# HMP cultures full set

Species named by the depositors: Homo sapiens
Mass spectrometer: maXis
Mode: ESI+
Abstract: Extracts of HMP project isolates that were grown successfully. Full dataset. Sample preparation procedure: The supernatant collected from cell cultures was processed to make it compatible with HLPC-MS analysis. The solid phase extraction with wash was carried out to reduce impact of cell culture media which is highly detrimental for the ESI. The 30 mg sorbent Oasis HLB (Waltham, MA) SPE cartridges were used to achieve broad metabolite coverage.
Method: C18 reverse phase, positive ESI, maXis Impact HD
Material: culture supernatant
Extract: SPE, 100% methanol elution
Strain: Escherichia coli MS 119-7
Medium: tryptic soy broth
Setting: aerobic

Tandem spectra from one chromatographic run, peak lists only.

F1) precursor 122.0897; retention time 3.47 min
<pre>
105.0631:1000
122.0900:267
106.0661:127
79.0440:119
103.0481:106
</pre>

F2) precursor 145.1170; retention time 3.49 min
<pre>
145.1174:1000
89.0516:825
103.0654:222
83.0425:65
90.0537:63
84.9527:62
121.0772:60
87.0349:46
122.0133:41
102.0568:35
125.0895:35
104.0702:34
99.0359:33
104.0551:33
97.0924:30
75.0373:27
107.0608:27
121.9616:27
</pre>

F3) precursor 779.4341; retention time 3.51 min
<pre>
279.1692:1000
180.0983:699
251.1736:613
779.4363:427
307.1623:312
404.2170:287
182.1136:172
223.1767:162
280.1707:131
405.2219:130
455.2629:111
308.1651:110
648.3361:86
473.2792:79
170.1142:74
252.1762:72
181.1000:62
224.1761:50
</pre>

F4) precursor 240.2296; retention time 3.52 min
<pre>
240.2305:1000
177.1631:116
206.0878:116
221.1198:113
145.0507:110
106.0579:106
115.9629:106
123.0765:106
173.0235:90
174.0133:90
225.1406:90
160.9993:86
155.0761:80
181.1400:80
178.9980:76
193.9473:76
237.0932:76
180.1275:73
</pre>

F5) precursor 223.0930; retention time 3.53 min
<pre>
149.0173:1000
177.0477:449
178.0536:106
121.0265:74
150.0185:69
202.1187:52
84.0336:41
201.1556:41
176.0123:40
87.0144:36
148.9905:36
212.1342:34
130.0014:33
167.0332:33
139.0049:32
201.0782:32
181.0874:28
214.1351:28
</pre>

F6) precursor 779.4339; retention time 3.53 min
<pre>
279.1684:1000
180.0979:502
779.4339:369
251.1729:347
307.1571:226
182.1157:206
280.1659:195
182.1491:185
404.2179:174
181.1022:152
473.2794:150
344.1815:106
456.2675:96
441.3745:87
409.2489:85
209.1240:84
482.7222:84
153.1028:78
</pre>

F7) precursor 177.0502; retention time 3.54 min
<pre>
149.0174:1000
121.0207:167
150.0204:131
161.1284:77
148.9750:73
149.0804:66
175.0620:49
</pre>

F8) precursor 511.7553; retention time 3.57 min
<pre>
500.2443:1000
500.7502:689
501.2488:272
481.0852:217
279.0368:212
491.2473:181
175.1471:138
203.0206:129
161.1283:123
280.0624:118
85.0193:110
219.0158:108
423.3650:107
347.0612:92
209.0665:89
207.0103:87
335.0263:86
149.1280:84
</pre>

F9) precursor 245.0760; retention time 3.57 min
<pre>
120.0752:1000
245.0757:806
82.0638:613
200.1106:597
152.0577:532
221.9789:468
232.1005:468
93.0611:452
228.0844:435
226.1809:387
229.1182:387
227.1633:371
79.0461:355
169.0844:339
154.0627:323
167.0618:323
181.0913:323
105.0217:177
</pre>

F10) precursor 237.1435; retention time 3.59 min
<pre>
237.1415:1000
179.1452:146
211.1362:119
233.0511:99
144.0774:95
182.1891:95
205.0607:91
168.0524:87
191.0884:87
132.0195:71
180.0872:67
229.0333:51
</pre>

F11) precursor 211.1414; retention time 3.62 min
<pre>
211.1405:1000
98.0543:112
86.0913:75
183.1465:75
94.0543:73
166.1211:67
153.0550:60
137.0430:58
154.0607:58
179.0542:58
206.0421:56
149.0042:50
112.0178:46
114.0828:39
171.0092:39
155.0652:37
130.9858:35
125.0689:33
</pre>

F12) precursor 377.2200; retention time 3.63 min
<pre>
377.2236:1000
166.0802:187
339.0158:141
141.0975:127
327.1727:117
179.0567:110
312.0904:110
148.0643:106
148.0916:102
173.1316:102
289.0261:102
338.1559:99
119.0782:92
220.0934:92
242.0747:92
267.1673:88
342.1882:88
162.0953:85
</pre>

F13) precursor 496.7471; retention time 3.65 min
<pre>
485.2415:1000
485.7422:413
486.2432:207
412.2169:164
476.2371:158
129.0512:114
476.7426:114
171.0014:95
182.9910:93
231.0113:91
412.7153:82
479.3864:76
203.1765:74
110.9707:73
267.0361:73
305.0082:73
119.0827:67
476.4612:63
</pre>

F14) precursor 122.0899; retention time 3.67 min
<pre>
105.0626:1000
122.0894:304
106.0656:121
103.1033:50
103.0478:38
80.0404:26
</pre>

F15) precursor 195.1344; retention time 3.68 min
<pre>
167.1377:1000
149.1265:959
139.0691:936
111.0743:756
125.0917:494
109.0967:419
121.0945:337
151.1457:314
177.1263:285
152.1520:267
137.0875:227
149.0103:227
107.0748:215
149.0657:209
152.9486:209
95.0808:203
185.0980:186
134.0085:174
</pre>

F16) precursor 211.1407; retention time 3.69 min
<pre>
211.1406:1000
86.0888:185
195.1320:105
183.1435:84
167.1386:76
154.0669:75
109.0989:51
98.0537:49
138.1235:49
139.0770:34
135.0860:32
110.0527:31
140.0569:31
123.1127:28
209.1520:28
111.0728:24
97.0920:23
170.9758:23
</pre>

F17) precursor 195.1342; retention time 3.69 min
<pre>
135.0384:1000
111.0721:610
167.1359:550
181.0713:540
177.1154:410
151.1385:390
98.0536:360
103.0554:290
173.0752:290
119.0811:270
168.1517:260
81.0622:250
183.0646:250
152.0899:220
155.0634:210
142.1179:200
169.1300:200
179.0014:190
</pre>

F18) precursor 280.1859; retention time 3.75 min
<pre>
280.1850:1000
139.0717:126
98.9664:107
181.1165:107
259.0803:96
233.0700:93
90.9697:89
218.1042:85
122.0977:78
166.9489:78
133.0596:74
256.0467:41
</pre>

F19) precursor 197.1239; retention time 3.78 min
<pre>
197.1236:1000
169.1271:170
167.1159:154
124.1076:147
154.0671:135
185.1013:131
186.1009:127
111.0302:124
187.0022:116
149.0658:108
124.0764:81
173.9992:81
142.1227:77
180.1072:77
113.9801:70
195.1085:70
99.0535:66
98.0728:50
</pre>

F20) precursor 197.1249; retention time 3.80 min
<pre>
197.1250:1000
169.1284:216
154.0658:151
130.0663:90
98.0520:74
178.9962:71
124.0926:66
115.9402:60
151.9588:60
137.0652:52
155.0728:52
141.1407:38
121.9991:30
</pre>

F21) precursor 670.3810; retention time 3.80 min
<pre>
473.2766:1000
295.1626:483
474.2775:274
392.2099:215
511.2930:134
296.1665:121
342.1793:100
376.2272:100
539.2845:100
512.2963:84
170.1124:81
217.1291:76
358.2007:68
374.1315:65
120.0717:54
314.1866:54
394.1953:54
565.2941:49
</pre>

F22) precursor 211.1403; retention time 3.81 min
<pre>
211.1401:1000
86.0873:186
183.1463:122
98.0495:56
110.0757:46
114.0855:41
117.0307:33
137.0657:30
187.1051:30
155.1592:29
127.1047:26
84.9515:22
127.0823:22
154.0648:22
175.1229:21
123.0290:14
</pre>

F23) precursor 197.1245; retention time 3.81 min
<pre>
197.1239:1000
98.0537:193
154.0669:127
169.1234:108
124.1059:106
120.0705:98
97.9827:84
151.9948:77
154.9241:77
112.0039:74
103.0465:63
179.1405:58
112.9858:55
174.9642:53
161.0868:42
155.0723:37
</pre>

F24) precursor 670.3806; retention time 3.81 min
<pre>
473.2752:1000
295.1635:660
392.2164:247
474.2776:210
539.2879:146
296.1632:104
342.1711:78
475.2719:78
376.2253:68
377.2295:60
376.2025:59
393.2425:59
245.1198:57
279.1659:57
454.7833:49
667.5800:49
126.0484:45
547.6492:44
</pre>

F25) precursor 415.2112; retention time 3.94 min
<pre>
119.0789:1000
135.0755:153
120.0816:106
91.0451:64
107.0781:49
129.0483:37
415.2089:24
136.0772:22
281.1351:21
</pre>

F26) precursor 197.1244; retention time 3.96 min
<pre>
197.1259:1000
163.1398:114
154.0704:109
169.1281:97
124.1059:87
174.9706:72
182.0388:68
83.0766:63
160.0872:60
95.0369:53
137.0618:51
145.9985:51
169.0682:51
96.0392:48
193.9129:48
156.9527:46
168.0708:43
111.1091:41
</pre>

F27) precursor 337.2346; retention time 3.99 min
<pre>
337.2329:1000
313.2032:87
244.0411:68
149.0076:66
172.0770:66
335.2443:61
192.9678:59
226.0421:59
208.9367:54
237.1329:54
321.0586:54
166.9773:47
171.9642:47
320.8973:47
313.1009:44
321.0223:44
335.2175:40
245.0406:37
</pre>

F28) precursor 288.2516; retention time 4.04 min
<pre>
88.0683:1000
106.0795:771
288.2491:293
227.1954:254
164.0208:181
158.9802:151
253.0656:151
173.0391:142
170.0955:138
214.2107:138
169.1002:121
279.0182:121
270.2444:116
273.0804:116
196.1001:112
210.0304:112
89.0583:108
154.9428:108
</pre>

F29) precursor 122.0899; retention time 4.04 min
<pre>
105.0623:1000
122.0900:246
106.0706:101
95.0397:57
103.0422:46
77.0331:35
79.0451:27
</pre>

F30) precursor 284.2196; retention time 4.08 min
<pre>
132.0956:1000
86.0885:727
135.1097:235
240.2642:198
211.0108:172
127.1101:147
209.1692:139
119.8845:122
244.0012:118
123.1141:113
198.9124:113
144.0598:109
193.0833:109
225.1099:109
230.0393:109
210.0398:105
93.0557:101
264.9230:97
</pre>
